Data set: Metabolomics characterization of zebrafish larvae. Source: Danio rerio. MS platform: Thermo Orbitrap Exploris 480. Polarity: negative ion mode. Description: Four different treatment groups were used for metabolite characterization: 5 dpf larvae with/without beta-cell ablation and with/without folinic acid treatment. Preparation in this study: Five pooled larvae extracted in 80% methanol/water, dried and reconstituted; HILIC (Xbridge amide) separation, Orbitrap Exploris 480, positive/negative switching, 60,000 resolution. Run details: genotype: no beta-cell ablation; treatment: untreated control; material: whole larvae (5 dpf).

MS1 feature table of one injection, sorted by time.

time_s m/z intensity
402 225.057 7.8e4
402 386.121 7.4e4
402 143.035 7.0e4
402 423.140 6.9e4
402 240.871 6.2e4
402 714.191 6.1e4
402 368.162 5.6e4
402 197.032 5.2e4
403 147.030 3.1e5
403 260.060 2.6e5
403 146.046 2.2e5
403 232.059 1.9e5
403 233.078 1.8e5
403 174.099 1.6e5
403 195.992 1.6e5
403 74.025 1.5e5
403 190.081 1.5e5
403 169.081 1.3e5
403 246.075 1.2e5
403 171.066 1.2e5
403 178.053 1.1e5
403 192.067 9.6e4
403 302.107 9.2e4
403 165.069 8.6e4
403 248.060 8.1e4
403 351.132 7.6e4
403 152.060 7.5e4
403 202.066 6.4e4
403 263.997 6.1e4
403 98.079 5.6e4
403 417.139 5.6e4
404 168.981 7.6e4
405 517.205 1.8e5
405 238.870 5.3e4
406 128.035 4.7e5
406 194.906 3.3e5
406 191.020 3.2e5
406 301.098 2.7e5
406 242.078 2.2e5
406 227.140 2.0e5
406 215.067 1.5e5
406 317.148 1.2e5
406 157.014 1.2e5
406 208.935 1.2e5
406 236.953 9.2e4
406 328.188 8.8e4
406 227.961 7.5e4
406 226.115 7.5e4
406 196.994 6.8e4
406 149.046 6.5e4
406 234.872 6.4e4
406 430.694 6.2e4
406 320.063 6.2e4
406 195.906 5.3e4
406 338.037 5.2e4
406 254.100 5.1e4
406 295.086 5.1e4
407 201.077 9.1e4
407 317.092 7.6e4
407 226.075 4.3e5
407 269.055 2.2e5
407 212.090 1.7e5
407 283.164 1.6e5
407 268.122 1.2e5
407 158.082 1.2e5
407 137.105 1.2e5
407 305.081 7.2e4
407 280.086 7.1e4
407 242.034 6.5e4
407 210.932 5.8e4
407 314.019 5.3e4
408 105.038 1.5e5
408 297.090 1.1e5
408 271.051 6.6e4
408 224.023 5.4e4
408 195.075 5.3e4
409 152.986 3.1e5
409 346.066 1.1e5
409 369.032 6.3e4
409 202.091 6.2e4
409 149.028 5.8e4
410 282.941 2.7e5
410 254.089 8.4e4
410 187.072 7.7e4
411 313.043 3.4e5
411 104.043 2.1e5
411 266.946 1.8e5
411 166.003 1.2e5
411 194.013 1.0e5
411 318.060 8.8e4
411 359.048 7.1e4
411 320.098 6.3e4
411 94.981 6.2e4
411 368.882 6.0e4
411 376.122 5.2e4
411 357.031 5.0e5
411 168.018 3.7e5
411 88.004 3.7e5
411 183.016 3.1e5
411 426.109 2.8e5
411 122.000 1.7e5
411 184.010 1.2e5
411 333.034 9.2e4
411 103.042 9.1e4
411 235.009 7.1e4
411 124.015 6.3e4
411 355.016 6.0e4
411 273.109 5.6e4
411 423.686 5.4e4
413 334.042 1.1e5
413 424.122 7.6e4
413 411.127 6.3e4
413 528.755 5.2e4
413 381.124 9.5e4
413 194.997 8.8e4
413 290.945 7.0e4
413 286.098 7.0e4
413 119.026 6.7e4
413 450.113 6.1e4
413 249.024 5.5e4
414 126.965 4.5e5
414 76.040 3.0e5
414 123.037 8.7e4
414 179.030 8.6e4
414 114.936 5.3e4
415 289.061 9.7e4
415 313.060 8.6e4
415 295.049 7.4e4
415 311.043 6.8e4
415 473.262 9.9e4
415 220.958 9.7e4
415 521.747 9.0e4
416 117.019 4.3e5
416 333.117 2.7e5
416 210.089 2.1e5
416 369.069 1.7e5
416 201.125 1.5e5
416 119.026 1.2e5
416 187.109 1.2e5
416 103.022 1.1e5
416 340.094 8.5e4
417 295.998 4.5e5
417 429.235 2.3e5
417 386.083 1.8e5
417 496.228 1.0e5
417 420.102 9.3e4
417 253.111 8.4e4
417 388.100 6.4e4
417 222.077 5.3e4
418 415.135 3.9e5
418 318.113 7.5e4
419 126.965 3.1e5
419 110.072 2.8e5
419 449.153 2.5e5
419 242.078 2.1e5
419 264.060 1.1e5
419 376.122 9.6e4
419 175.063 6.8e4
419 572.272 6.7e4
419 430.239 5.5e4
419 208.077 1.3e5
419 259.069 5.3e4
420 206.032 3.3e5
420 162.042 3.1e5
420 176.058 2.1e5
420 278.076 1.9e5
420 208.048 1.8e5
420 332.110 1.8e5
420 119.017 1.2e5
420 180.059 1.0e5
420 195.066 7.2e4
420 244.032 7.0e4
420 98.025 6.8e4
420 290.020 6.5e4
420 171.103 6.3e4
420 501.177 5.5e4
420 220.083 5.3e4
420 372.214 5.2e4
421 88.004 5.7e5
421 115.004 2.5e5
421 108.029 1.5e5
421 103.004 1.4e5
421 151.061 9.3e4
421 105.044 6.4e4
421 159.077 4.3e5
421 154.058 1.7e5
421 102.056 6.3e4
422 265.123 2.2e5
422 100.040 9.1e4
422 271.043 6.2e4
423 99.009 3.8e5
423 414.109 2.5e5
423 217.003 1.8e5
423 201.026 1.0e5
423 327.156 7.3e4
423 169.081 6.0e4
423 422.119 1.2e5
423 249.059 9.8e4
423 371.085 9.3e4
423 235.046 6.3e4
